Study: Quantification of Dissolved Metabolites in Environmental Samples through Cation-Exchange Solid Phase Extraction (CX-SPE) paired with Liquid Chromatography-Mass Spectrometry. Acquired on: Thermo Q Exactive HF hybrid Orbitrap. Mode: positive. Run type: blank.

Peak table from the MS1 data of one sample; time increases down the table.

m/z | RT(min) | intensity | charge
117.103 | 11.27 | 7.4e4 | -
168.113 | 11.27 | 7.2e4 | -
100.087 | 11.27 | 7.1e4 | -
138.103 | 11.27 | 6.9e4 | -
156.113 | 11.27 | 6.8e4 | -
153.114 | 11.27 | 6.7e4 | -
114.066 | 11.27 | 6.2e4 | -
130.134 | 11.27 | 5.5e4 | -
145.097 | 11.27 | 5.5e4 | -
137.082 | 11.27 | 5.2e4 | -
139.098 | 11.27 | 5.2e4 | -
155.093 | 11.27 | 4.9e4 | -
170.092 | 11.27 | 4.8e4 | -
101.108 | 11.27 | 4.7e4 | -
151.098 | 11.27 | 4.7e4 | -
152.118 | 11.27 | 4.5e4 | -
167.093 | 11.27 | 4.4e4 | -
141.077 | 11.27 | 4.1e4 | -
99.067 | 11.27 | 4.1e4 | -
170.129 | 11.27 | 4.0e4 | -
158.093 | 11.27 | 4.0e4 | -
160.108 | 11.27 | 3.6e4 | -
184.108 | 11.27 | 3.6e4 | -
179.093 | 11.27 | 3.3e4 | -
132.077 | 11.27 | 2.4e4 | -
180.113 | 11.27 | 2.3e4 | -
175.098 | 11.27 | 2.2e4 | -
115.051 | 11.27 | 2.2e4 | -
89.035 | 11.27 | 2.2e4 | -
103.051 | 11.27 | 2.2e4 | -
159.113 | 11.27 | 2.0e4 | -
195.088 | 11.27 | 1.9e4 | -
233.112 | 11.27 | 1.5e4 | -
135.067 | 11.27 | 1.4e4 | -
164.118 | 11.27 | 1.3e4 | -
141.066 | 11.29 | 2.7e4 | -
207.124 | 11.29 | 2.3e4 | -
102.075 | 11.29 | 2.2e4 | -
127.050 | 11.29 | 1.8e4 | -
421.048 | 11.29 | 1.7e4 | -
115.123 | 11.29 | 1.7e4 | -
164.093 | 11.29 | 1.6e4 | -
176.139 | 11.29 | 1.6e4 | -
136.076 | 11.29 | 1.5e4 | -
169.097 | 11.29 | 1.4e4 | -
229.118 | 11.29 | 1.3e4 | -
178.986 | 11.31 | 5.1e4 | -
178.108 | 11.31 | 1.7e4 | -
155.118 | 11.31 | 1.6e4 | -
142.004 | 11.34 | 1.4e4 | -
222.113 | 11.34 | 1.4e4 | -
387.087 | 11.34 | 1.3e4 | -
378.901 | 11.34 | 1.2e4 | -
105.045 | 11.35 | 8.4e4 | -
67.030 | 11.35 | 1.6e4 | -
304.248 | 11.35 | 1.3e4 | -
256.264 | 11.37 | 1.5e4 | -
302.305 | 11.37 | 1.5e4 | -
452.322 | 11.37 | 1.4e4 | -
467.147 | 11.37 | 1.4e4 | -
98.985 | 11.37 | 1.4e4 | -
85.051 | 11.37 | 1.3e4 | -
133.063 | 11.39 | 2.2e4 | -
157.134 | 11.39 | 1.9e4 | -
97.065 | 11.39 | 1.4e4 | -
88.022 | 11.40 | 1.4e4 | -
186.953 | 11.42 | 1.7e4 | -
120.081 | 11.42 | 1.3e4 | -
398.125 | 11.43 | 1.6e4 | -
161.096 | 11.43 | 1.3e4 | -
148.060 | 11.45 | 3.4e4 | -
447.692 | 11.45 | 1.4e4 | -
252.138 | 11.45 | 1.3e4 | -
316.188 | 11.48 | 2.6e4 | -
200.968 | 11.48 | 1.7e4 | -
134.118 | 11.48 | 1.6e4 | -
335.158 | 11.48 | 1.4e4 | -
341.087 | 11.48 | 1.4e4 | -
242.223 | 11.50 | 2.6e4 | -
98.985 | 11.50 | 1.8e4 | -
275.278 | 11.50 | 1.7e4 | -
140.143 | 11.50 | 1.5e4 | -
226.905 | 11.50 | 1.4e4 | -
136.076 | 11.50 | 1.3e4 | -
161.129 | 11.52 | 4.6e4 | -
109.102 | 11.52 | 1.8e4 | -
413.266 | 11.52 | 1.5e4 | -
135.055 | 11.52 | 1.3e4 | -
214.984 | 11.53 | 2.5e4 | -
186.912 | 11.53 | 1.9e4 | -
421.048 | 11.53 | 1.7e4 | -
164.136 | 11.56 | 1.4e4 | -
136.994 | 11.56 | 1.3e4 | -
239.149 | 11.58 | 1.4e4 | -
150.091 | 11.58 | 1.2e4 | -
106.053 | 11.60 | 4.3e4 | -
133.064 | 11.60 | 2.2e4 | -
384.222 | 11.60 | 1.7e4 | -
113.046 | 11.60 | 1.4e4 | -
158.097 | 11.60 | 1.3e4 | -
